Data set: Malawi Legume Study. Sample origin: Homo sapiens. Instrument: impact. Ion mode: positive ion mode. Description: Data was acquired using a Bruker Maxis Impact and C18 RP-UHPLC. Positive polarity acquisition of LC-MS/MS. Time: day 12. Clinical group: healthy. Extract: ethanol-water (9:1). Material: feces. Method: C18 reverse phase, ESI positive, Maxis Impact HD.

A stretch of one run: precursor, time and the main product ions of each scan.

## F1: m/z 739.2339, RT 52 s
83.083;0.05
122.093;0.16
197.096;0.04
202.051;1.00
203.051;0.05
204.049;0.05
220.062;0.31
268.942;0.05
381.113;0.90
382.115;0.16
383.111;0.08
433.098;0.05
512.070;0.09
560.168;0.12

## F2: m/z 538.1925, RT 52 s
83.085;1.00
84.089;0.07
180.069;0.44
181.067;0.03
198.046;0.02
198.079;0.12
277.057;0.06
359.066;0.03
359.130;0.62
360.133;0.09
361.137;0.05

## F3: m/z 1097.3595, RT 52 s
197.095;0.06
202.052;0.73
203.055;0.05
220.060;0.15
381.113;0.79
382.116;0.13
383.110;0.08
560.175;1.00
561.178;0.20
562.173;0.15
563.168;0.03
739.236;0.26
740.241;0.07
741.233;0.07

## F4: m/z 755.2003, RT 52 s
100.112;0.27
170.975;0.20
188.987;0.13
268.943;0.39
333.015;0.11
350.036;0.13
351.020;0.36
432.114;0.08
433.100;0.23
512.072;0.13
576.141;0.18
594.145;1.00
595.148;0.24
596.151;0.18

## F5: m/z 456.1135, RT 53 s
135.938;0.21
153.946;0.21
170.978;0.25
186.948;0.28
188.984;0.51
189.968;0.17
204.956;0.15
250.929;0.23
268.942;0.70
272.055;0.22
284.916;0.17
351.017;0.41
433.094;1.00
451.119;0.23

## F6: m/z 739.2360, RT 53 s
83.085;0.07
122.094;0.25
202.051;0.82
203.051;0.15
204.050;0.06
220.063;0.30
351.015;0.05
381.110;1.00
382.116;0.17
383.113;0.13
433.104;0.05
512.074;0.06
560.176;0.10
594.156;0.05

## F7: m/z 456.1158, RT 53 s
83.088;0.11
98.981;0.15
135.937;0.19
170.975;0.22
186.950;0.17
188.984;0.36
268.947;0.40
284.914;0.31
351.021;0.40
367.005;0.14
433.096;1.00
434.100;0.43
435.097;0.17
456.116;0.35

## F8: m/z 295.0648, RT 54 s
83.084;0.23
153.949;0.11
165.052;0.10
170.031;0.15
170.973;0.10
171.958;0.19
172.148;0.13
183.132;0.09
254.035;0.21
272.049;0.57
290.059;0.43
291.005;0.11
293.028;0.11
295.066;1.00

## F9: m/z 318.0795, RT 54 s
130.000;0.08
149.060;0.15
153.948;0.21
170.026;0.12
171.029;0.11
172.042;0.14
236.030;0.23
254.036;0.41
272.048;0.97
273.050;0.09
290.059;0.29
295.063;1.00
311.032;0.10
313.078;0.23

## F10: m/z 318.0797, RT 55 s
149.059;0.17
154.031;0.14
171.962;0.14
172.044;0.23
236.023;0.14
254.036;0.24
272.049;0.89
273.050;0.13
277.055;0.16
290.057;0.37
293.025;0.19
295.064;1.00
296.069;0.20
313.074;0.21

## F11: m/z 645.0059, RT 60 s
300.083;0.28
328.071;0.36
396.817;0.30
443.022;0.36
461.119;0.29
463.968;0.28
465.957;0.36
468.113;0.33
485.050;0.28
562.586;0.28
578.004;0.38
583.535;0.28
629.049;0.28
645.014;1.00

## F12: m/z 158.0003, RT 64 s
93.071;0.09
98.018;0.13
106.994;0.33
114.972;0.10
116.971;0.08
125.002;1.00
125.999;0.10
128.953;0.09
132.014;0.12
133.973;0.07
134.034;0.09
142.986;0.22
153.955;0.09
158.003;0.13

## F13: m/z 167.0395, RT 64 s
84.936;0.05
84.959;1.00
90.949;0.09
102.968;0.16
125.956;0.07
125.989;0.24
126.065;0.10
127.004;0.08
143.995;0.67

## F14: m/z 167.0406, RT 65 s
75.026;0.07
84.960;1.00
102.969;0.16
108.002;0.06
120.980;0.06
125.982;0.15
127.005;0.06
129.068;0.08
143.995;0.47
149.058;0.09
157.003;0.07
161.987;0.07
162.008;0.13
163.032;0.08

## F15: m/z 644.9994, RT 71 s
151.037;0.73
302.961;0.57
326.331;0.68
347.905;0.48
353.930;0.73
396.953;0.66
404.991;0.70
421.920;0.59
439.457;0.57
493.998;0.66
499.939;0.50
553.828;1.00
590.436;0.55
597.496;0.52

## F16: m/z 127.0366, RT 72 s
84.959;0.55
100.080;0.03
100.991;0.04
102.969;0.22
127.040;1.00

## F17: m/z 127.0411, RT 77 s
81.034;0.04
84.044;0.05
84.959;0.74
85.047;0.06
102.970;0.38
108.044;0.05
110.055;0.07
127.039;1.00

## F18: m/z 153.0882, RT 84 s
88.022;0.08
97.992;0.05
107.049;1.00
120.025;0.04
128.073;0.07
131.034;0.05
131.092;0.08
134.944;0.06
153.086;0.14

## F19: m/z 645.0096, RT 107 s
83.022;0.16
90.975;0.22
145.051;0.31
285.172;0.19
291.089;0.15
381.796;0.16
446.486;0.21
482.503;0.30
499.999;0.18
511.061;0.15
522.594;0.17
557.293;0.17
577.917;0.17
645.015;1.00

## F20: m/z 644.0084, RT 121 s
260.895;0.08
265.947;0.08
310.275;0.06
315.125;0.11
326.946;0.07
440.023;0.07
447.078;0.09
463.944;0.08
515.888;0.07
516.387;0.09
522.956;0.06
560.385;0.08
567.649;0.06
644.011;1.00

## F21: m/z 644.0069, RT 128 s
366.091;0.11
487.555;0.10
491.766;0.10
493.277;0.11
504.325;0.12
515.378;0.13
518.572;0.14
520.397;0.10
529.605;0.10
535.866;0.10
545.059;0.12
568.660;0.14
608.458;0.11
644.008;1.00

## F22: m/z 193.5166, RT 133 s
98.016;0.10
121.064;0.08
125.060;0.10
128.050;0.14
135.042;0.19
146.061;1.00
147.061;0.21
152.047;0.08
155.993;0.08
165.990;0.05
174.053;0.24
175.059;0.17
176.061;0.06
191.012;0.10

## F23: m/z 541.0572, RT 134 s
109.047;0.03
156.011;0.35
224.000;0.05
252.974;0.04
271.032;1.00
272.037;0.11
273.042;0.04
340.094;0.04
341.958;0.04
394.957;0.07
403.036;0.06
418.951;0.05
431.166;0.04
530.856;0.04

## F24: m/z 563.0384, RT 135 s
269.976;0.04
271.035;0.03
290.000;0.03
293.014;1.00
294.017;0.11
295.012;0.12
311.024;0.05
312.004;0.03
353.090;0.03
363.004;0.05
462.003;0.04
463.976;0.03
486.960;0.06
546.930;0.03

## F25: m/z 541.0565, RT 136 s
156.012;0.16
157.070;0.05
271.032;1.00
272.033;0.13
319.694;0.05
345.008;0.04
363.010;0.05
394.971;0.05
406.739;0.05
421.880;0.05
458.980;0.05
463.929;0.05
480.333;0.05
490.566;0.05

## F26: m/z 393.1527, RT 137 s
175.008;0.09
186.072;0.09
198.093;0.10
202.077;0.17
216.090;1.00
226.073;0.16
240.089;0.51
263.084;0.13
272.122;0.10
289.155;0.15
300.108;0.34
349.005;0.11
361.116;0.15
393.148;0.57

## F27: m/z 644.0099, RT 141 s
268.176;0.09
282.903;0.07
322.910;0.08
402.995;0.10
452.775;0.08
455.038;0.11
461.933;0.08
473.151;0.08
481.016;0.08
541.931;0.07
542.862;0.08
554.263;0.10
573.343;0.09
644.008;1.00

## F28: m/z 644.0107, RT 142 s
266.029;0.08
271.040;0.10
302.118;0.09
352.992;0.09
393.082;0.08
474.889;0.10
498.416;0.08
526.810;0.09
529.903;0.09
571.209;0.16
573.959;0.09
587.680;0.09
616.032;0.10
644.010;1.00

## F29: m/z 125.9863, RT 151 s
81.033;0.16
84.960;1.00
102.971;0.19
108.043;0.24
109.102;0.46

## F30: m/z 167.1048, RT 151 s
84.958;0.66
102.970;0.18
103.977;0.03
105.034;0.06
109.058;0.04
120.967;0.03
125.086;0.03
125.987;0.26
143.997;0.25
149.940;0.03
151.009;0.07
152.963;0.03
162.008;0.21
167.104;1.00

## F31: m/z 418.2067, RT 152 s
119.039;0.07
123.044;0.70
124.047;0.12
165.057;0.35
170.965;0.06
231.179;0.06
235.149;0.08
236.128;1.00
237.131;0.23
238.153;0.06
239.998;0.06
253.155;0.99
254.161;0.21
418.205;0.51

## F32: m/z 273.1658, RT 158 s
150.002;0.09
174.017;0.07
178.158;0.12
185.013;0.08
199.066;0.11
208.024;0.08
209.977;0.09
217.111;0.10
232.928;0.07
241.029;0.09
241.102;0.07
249.950;0.09
266.906;0.09
273.166;1.00

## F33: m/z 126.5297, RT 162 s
84.960;1.00
102.970;0.25
108.046;0.07
124.030;0.06

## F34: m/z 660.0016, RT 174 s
120.086;0.10
185.093;0.07
229.121;0.07
297.002;0.06
359.053;0.07
451.549;0.09
499.152;0.07
525.985;0.08
545.909;0.11
603.027;0.07
657.272;0.07
657.366;1.00
657.902;0.07
658.373;0.36

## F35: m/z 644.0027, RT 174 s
249.063;0.75
263.083;0.75
317.033;0.81
318.988;0.81
335.914;1.00
393.364;0.81
451.104;0.94
465.794;0.92
470.470;0.75
512.181;0.83
539.329;0.92
570.593;0.83
580.413;0.81
594.314;0.81

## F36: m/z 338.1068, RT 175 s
136.076;0.26
137.078;0.12
164.071;0.83
169.031;0.16
169.122;0.12
177.025;0.17
182.081;0.44
210.094;0.15
221.142;0.12
245.100;0.13
280.057;0.15
288.016;0.16
325.143;0.12
338.110;1.00

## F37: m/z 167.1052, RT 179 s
84.959;1.00
85.953;0.07
102.971;0.07
119.967;0.08
124.047;0.09
124.085;0.20
125.989;0.24
127.014;0.06
143.926;0.06
162.006;0.13
167.103;0.17

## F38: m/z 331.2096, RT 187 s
89.077;0.08
149.056;0.20
151.001;0.07
187.023;0.07
192.009;0.07
197.086;0.07
252.160;0.07
270.978;0.08
278.258;0.08
287.159;0.09
316.055;0.08
329.150;0.07
329.204;0.15
331.210;1.00

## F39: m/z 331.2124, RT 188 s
99.121;0.05
149.060;0.17
150.059;0.08
209.152;0.05
213.901;0.05
214.758;0.05
219.093;0.04
237.040;0.04
257.116;0.06
290.015;0.05
294.834;0.04
308.069;0.07
329.192;0.12
331.211;1.00

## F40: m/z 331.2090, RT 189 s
142.083;0.04
149.060;0.16
185.007;0.03
206.071;0.03
242.129;0.03
257.181;0.03
266.957;0.04
283.890;0.03
289.105;0.03
297.903;0.04
306.068;0.04
329.156;0.07
329.194;0.18
331.210;1.00

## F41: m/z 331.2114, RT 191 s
149.059;0.06
168.906;0.02
203.033;0.02
228.973;0.02
245.012;0.02
263.118;0.02
268.980;0.02
271.016;0.02
272.778;0.02
276.095;0.03
276.947;0.03
299.071;0.02
329.197;0.11
331.209;1.00

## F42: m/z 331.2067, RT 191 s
149.060;0.11
151.081;0.02
169.099;0.03
219.112;0.02
244.005;0.03
257.233;0.02
269.105;0.03
278.089;0.02
281.993;0.02
304.010;0.04
315.009;0.03
329.170;0.03
329.196;0.10
331.210;1.00

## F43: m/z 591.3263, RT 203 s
86.097;0.09
164.067;0.15
180.096;0.14
299.166;0.09
343.162;1.00
344.176;0.14
371.344;0.12
391.015;0.10
400.054;0.10
463.328;0.10
467.244;0.09
481.066;0.10
500.137;0.09
589.311;0.09

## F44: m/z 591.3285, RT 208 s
199.129;0.08
202.016;0.07
283.143;0.07
343.103;0.07
343.164;1.00
344.169;0.27
345.166;0.08
353.220;0.07
402.212;0.08
441.073;0.07
467.240;0.08
469.171;0.07
584.300;0.07
589.294;0.10

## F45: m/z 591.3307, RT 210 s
129.066;0.05
132.102;0.05
145.082;0.05
164.065;0.08
226.992;0.08
298.184;0.05
343.164;1.00
344.173;0.17
356.927;0.06
365.021;0.05
447.021;0.05
467.239;0.06
589.232;0.05
589.306;0.06

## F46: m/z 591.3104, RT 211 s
164.070;0.20
211.121;0.17
211.795;0.07
225.143;0.11
342.161;0.07
343.169;1.00
344.170;0.21
447.885;0.06
466.225;0.18
467.235;0.07
503.044;0.06
555.583;0.08
589.302;0.11
591.318;0.71

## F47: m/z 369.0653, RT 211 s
115.072;0.24
147.120;0.27
175.137;0.29
226.994;0.19
267.948;0.24
271.066;0.22
305.029;0.30
313.950;0.27
315.143;0.21
318.132;0.20
351.052;0.42
361.253;0.26
367.236;0.23
369.067;1.00

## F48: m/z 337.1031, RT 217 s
98.005;0.04
124.074;0.07
181.097;0.03
218.078;0.03
249.093;0.03
259.080;0.03
262.097;0.03
279.950;0.03
313.008;0.03
324.144;0.14
325.154;0.06
326.148;0.06
335.159;0.03
337.105;1.00

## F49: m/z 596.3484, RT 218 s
211.124;0.04
212.129;0.06
270.135;0.04
271.143;0.04
285.162;0.17
343.167;0.54
344.172;1.00
345.176;0.32
346.179;0.06
468.250;0.12
469.257;0.14
470.263;0.07
593.332;0.87
594.336;0.42

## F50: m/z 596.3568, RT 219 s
212.132;0.04
285.160;0.16
286.155;0.03
343.167;0.49
344.171;0.91
345.175;0.28
346.178;0.05
468.248;0.12
469.256;0.14
470.263;0.10
593.217;0.03
593.332;1.00
594.338;0.34
596.352;0.05

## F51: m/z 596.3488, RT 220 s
211.125;0.06
269.125;0.04
271.143;0.05
285.160;0.15
343.166;0.63
344.172;0.95
345.177;0.45
346.180;0.05
468.247;0.15
469.259;0.08
470.265;0.09
593.332;1.00
594.337;0.49
596.358;0.06

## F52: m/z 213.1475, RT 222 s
84.959;0.07
125.987;0.07
131.976;0.09
144.000;0.06
145.012;0.07
146.996;0.06
178.938;0.09
183.070;0.07
190.956;0.08
196.991;0.08
197.162;0.08
208.997;0.08
211.128;0.08
213.146;1.00

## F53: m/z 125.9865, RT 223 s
84.959;1.00
102.972;0.09
120.975;0.05

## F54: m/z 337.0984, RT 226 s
125.083;0.36
136.928;0.33
202.093;0.38
215.026;0.39
276.254;0.30
291.109;0.61
294.844;0.33
315.146;0.42
323.936;0.33
324.141;1.00
325.146;0.65
325.660;0.47
326.168;0.38
335.145;0.38

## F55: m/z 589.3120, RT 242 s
133.085;0.06
164.071;0.10
168.106;0.06
173.134;0.04
177.115;0.04
199.126;0.04
211.122;0.04
212.122;0.05
269.127;0.05
343.166;1.00
344.171;0.26
464.216;0.07
467.245;0.09
468.243;0.05

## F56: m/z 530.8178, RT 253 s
80.055;0.41
89.060;1.00
117.089;0.16
124.081;0.56
133.086;0.63
146.094;0.21
155.099;0.20
166.085;0.21
168.107;0.34
177.114;0.61
225.115;0.19
251.083;0.19
254.142;0.17
337.176;0.20

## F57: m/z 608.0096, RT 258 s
89.059;0.57
102.068;0.26
124.082;0.21
133.085;1.00
144.076;0.69
155.100;0.24
166.090;0.44
177.112;0.75
188.102;0.36
210.118;0.23
221.142;0.19
232.127;0.28
254.148;0.19
605.833;0.23

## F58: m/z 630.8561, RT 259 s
89.060;0.74
102.069;0.22
124.081;0.42
133.085;1.00
144.078;0.27
146.094;0.25
166.090;0.38
168.106;0.19
177.111;0.39
188.103;0.29
221.139;0.31
309.167;0.22
627.855;0.34
628.019;0.27

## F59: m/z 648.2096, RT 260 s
80.055;0.23
87.045;0.18
89.058;1.00
102.068;0.17
124.083;0.34
133.086;0.91
144.078;0.17
146.092;0.34
166.090;0.40
168.105;0.24
177.113;0.91
210.116;0.18
221.138;0.46
337.109;0.21

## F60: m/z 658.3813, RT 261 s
87.043;0.30
89.058;0.80
102.067;0.24
124.081;0.36
133.085;1.00
146.093;0.35
168.108;0.23
175.096;0.22
177.112;0.73
188.102;0.21
199.125;0.22
221.135;0.29
232.127;0.20
265.161;0.21

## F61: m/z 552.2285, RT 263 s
89.058;0.35
102.068;0.27
124.081;0.29
133.086;0.38
155.099;0.19
177.110;0.33
221.136;0.15
395.228;0.22
413.237;0.55
431.252;0.25
511.202;0.25
529.208;1.00
530.210;0.22
531.222;0.13

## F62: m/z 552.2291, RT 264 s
80.053;0.15
89.061;0.32
133.088;0.31
177.114;0.16
251.099;0.19
395.227;0.14
413.234;0.58
431.246;0.51
493.199;0.31
494.202;0.16
511.204;0.27
529.211;1.00
530.212;0.25
531.206;0.13

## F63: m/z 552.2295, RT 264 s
89.060;0.10
124.081;0.10
133.085;0.17
177.110;0.12
395.223;0.11
413.239;0.29
414.235;0.13
431.248;0.28
493.194;0.22
511.202;0.27
512.207;0.15
529.212;1.00
530.216;0.26
531.208;0.11

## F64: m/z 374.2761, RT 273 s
145.100;0.05
159.116;0.06
185.133;0.04
199.147;0.04
213.164;0.07
239.179;0.09
240.184;0.04
245.154;0.07
273.187;0.04
337.252;0.06
355.263;1.00
356.266;0.31
357.268;0.04
374.277;0.10

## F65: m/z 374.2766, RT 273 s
133.101;0.04
145.103;0.04
159.116;0.06
199.146;0.07
213.161;0.04
239.180;0.10
245.154;0.13
254.204;0.04
273.180;0.04
337.256;0.06
355.263;1.00
356.266;0.30
357.269;0.04
374.276;0.05

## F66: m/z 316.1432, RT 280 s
124.077;0.12
149.059;0.42
150.061;0.12
179.102;0.08
180.103;1.00
204.033;0.07
224.053;0.07
240.054;0.15
255.164;0.08
258.067;0.07
283.143;0.07
303.136;0.07
303.171;0.22
316.147;0.08

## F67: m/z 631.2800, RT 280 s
133.083;0.20
146.099;0.15
224.064;0.16
240.057;0.19
254.070;0.21
347.127;0.40
348.124;0.14
359.126;0.17
365.135;0.16
366.135;0.12
383.124;0.12
401.139;0.16
508.214;0.22
631.285;1.00

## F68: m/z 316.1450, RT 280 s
124.076;0.08
149.059;0.66
178.053;0.10
180.103;1.00
181.108;0.09
197.161;0.06
200.067;0.07
228.051;0.12
240.053;0.16
255.159;0.09
258.064;0.24
281.252;0.07
303.166;0.43
305.172;0.07

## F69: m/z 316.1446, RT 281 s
124.073;0.15
149.060;0.52
150.063;0.12
180.101;1.00
181.089;0.10
206.049;0.13
222.055;0.08
240.053;0.16
242.074;0.09
252.195;0.07
258.062;0.21
276.159;0.12
303.174;0.44
304.179;0.15

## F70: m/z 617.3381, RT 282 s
202.088;0.18
243.943;0.18
245.937;0.23
247.931;0.18
287.944;0.23
289.943;0.18
313.154;1.00
315.167;0.20
325.149;0.34
393.971;0.32
477.982;0.20
540.005;0.39
615.308;0.41
617.336;0.48

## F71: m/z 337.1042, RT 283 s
120.081;0.03
134.999;0.03
158.102;0.03
166.024;0.03
180.100;0.18
214.933;0.05
224.058;0.03
242.075;0.05
303.176;0.07
305.180;0.03
310.161;0.04
316.148;0.04
331.117;0.03
337.103;1.00

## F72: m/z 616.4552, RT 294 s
117.091;0.75
265.938;0.70
287.947;1.00
289.941;0.86
291.938;0.66
292.910;0.66
311.950;0.81
329.962;0.70
331.956;0.95
455.979;0.70
540.006;0.84
558.035;0.64
573.306;0.64
599.439;0.89

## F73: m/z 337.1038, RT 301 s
83.089;0.05
157.044;0.05
180.931;0.03
204.892;0.03
222.090;0.03
230.943;0.04
236.991;0.05
256.165;0.03
270.011;0.04
293.890;0.04
308.883;0.04
319.018;0.03
325.151;0.04
337.101;1.00

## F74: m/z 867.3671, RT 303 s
437.195;0.02
453.169;1.00
454.173;0.18
455.165;0.12
555.243;0.02
844.694;0.02

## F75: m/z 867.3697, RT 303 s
156.991;0.02
212.997;0.02
233.038;0.03
237.023;0.02
453.101;0.06
453.167;1.00
454.172;0.27
455.170;0.19
489.189;0.03
497.008;0.03
516.927;0.04
770.834;0.02
800.062;0.02
863.728;0.03

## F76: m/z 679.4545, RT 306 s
117.098;0.11
127.039;0.12
161.944;0.10
196.100;0.11
245.149;0.12
346.896;0.10
374.068;0.09
438.983;0.12
539.964;0.10
551.055;0.10
613.991;0.12
636.021;0.13
665.385;0.11
679.453;1.00

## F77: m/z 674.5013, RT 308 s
89.055;0.17
117.092;0.16
124.080;0.16
175.135;0.37
216.933;0.18
284.104;0.22
349.021;0.14
421.228;0.18
506.260;0.17
595.182;0.14
598.076;0.21
657.471;0.26
672.627;0.15
674.498;1.00

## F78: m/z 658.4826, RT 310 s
117.089;1.00
175.133;0.72
204.997;0.10
233.175;0.20
288.884;0.10
297.973;0.09
337.923;0.11
351.144;0.09
371.203;0.12
386.300;0.09
446.046;0.08
465.332;0.11
509.958;0.09
622.053;0.10

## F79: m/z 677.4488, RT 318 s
175.141;0.12
205.100;0.09
268.168;0.08
276.920;0.07
327.903;0.07
364.708;0.07
424.836;0.09
456.225;0.08
477.009;0.12
523.502;0.12
551.098;0.07
625.656;0.08
675.794;0.08
677.447;1.00

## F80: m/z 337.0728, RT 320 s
85.028;0.36
100.983;0.36
146.007;0.30
180.100;0.23
184.068;0.38
215.027;0.25
254.939;0.32
264.868;0.26
277.196;0.23
289.043;0.37
308.123;0.26
312.039;0.27
319.262;0.28
335.216;1.00

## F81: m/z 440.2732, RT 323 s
203.179;0.08
217.062;0.08
222.026;0.09
244.928;0.09
293.127;0.10
299.257;1.00
300.278;0.19
315.209;0.10
359.004;0.09
376.699;0.11
387.458;0.09
418.112;0.10
421.260;0.10
437.017;0.09

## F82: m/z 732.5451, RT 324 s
115.076;0.31
131.069;0.31
158.135;0.37
202.138;0.49
229.938;0.39
265.160;0.30
414.163;0.43
550.247;0.33
577.884;0.36
649.046;0.31
682.796;0.31
729.436;0.35
730.678;0.37
732.538;1.00

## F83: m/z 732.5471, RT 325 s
117.093;0.38
150.899;0.18
175.133;0.25
325.144;0.18
452.962;0.20
465.332;0.20
656.963;0.18
657.050;0.18
661.860;0.24
679.484;0.19
716.534;0.19
717.110;0.20
729.906;0.19
732.539;1.00

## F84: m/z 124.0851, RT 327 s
99.948;0.06
124.086;1.00

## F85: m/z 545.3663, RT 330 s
140.068;0.09
146.082;0.13
162.114;0.20
261.160;0.08
401.308;0.07
423.174;0.08
424.054;0.08
435.281;0.09
463.018;0.07
495.009;0.07
527.025;0.07
542.304;0.10
543.298;0.07
545.363;1.00

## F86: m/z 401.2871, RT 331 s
111.101;0.08
140.066;0.08
147.126;0.09
165.090;0.09
203.961;0.07
276.267;0.07
282.988;0.07
299.135;0.07
314.878;0.07
318.199;0.11
351.966;0.09
366.293;0.07
378.001;0.07
401.292;1.00

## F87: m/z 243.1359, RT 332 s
85.026;0.07
99.978;0.06
109.088;0.07
121.064;0.05
132.974;0.07
157.076;0.05
166.059;0.07
229.149;0.07
243.139;1.00

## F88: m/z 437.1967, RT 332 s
95.084;0.12
198.052;0.14
225.225;0.08
233.099;0.08
257.965;0.08
299.261;1.00
300.263;0.19
320.915;0.07
348.666;0.10
377.766;0.11
379.223;0.10
389.272;0.08
407.002;0.08
422.271;0.19

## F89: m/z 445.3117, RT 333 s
228.994;0.07
250.952;0.07
281.034;0.07
299.076;0.07
324.130;0.08
366.318;0.06
401.170;0.09
419.172;0.10
420.178;0.07
422.177;0.09
426.168;0.08
443.182;0.07
443.341;0.12
445.313;1.00

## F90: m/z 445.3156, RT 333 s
122.094;0.07
156.139;0.08
174.941;0.07
235.931;0.07
249.945;0.10
263.105;0.07
270.899;0.07
288.042;0.07
332.220;0.08
365.866;0.08
384.044;0.07
397.053;0.09
443.344;0.08
445.315;1.00

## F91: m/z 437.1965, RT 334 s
85.100;0.08
124.023;0.08
183.049;0.08
191.109;0.08
200.101;0.07
268.261;0.23
297.256;0.07
299.259;1.00
299.738;0.08
300.266;0.07
376.433;0.07
396.776;0.10
422.275;0.17
437.198;0.35
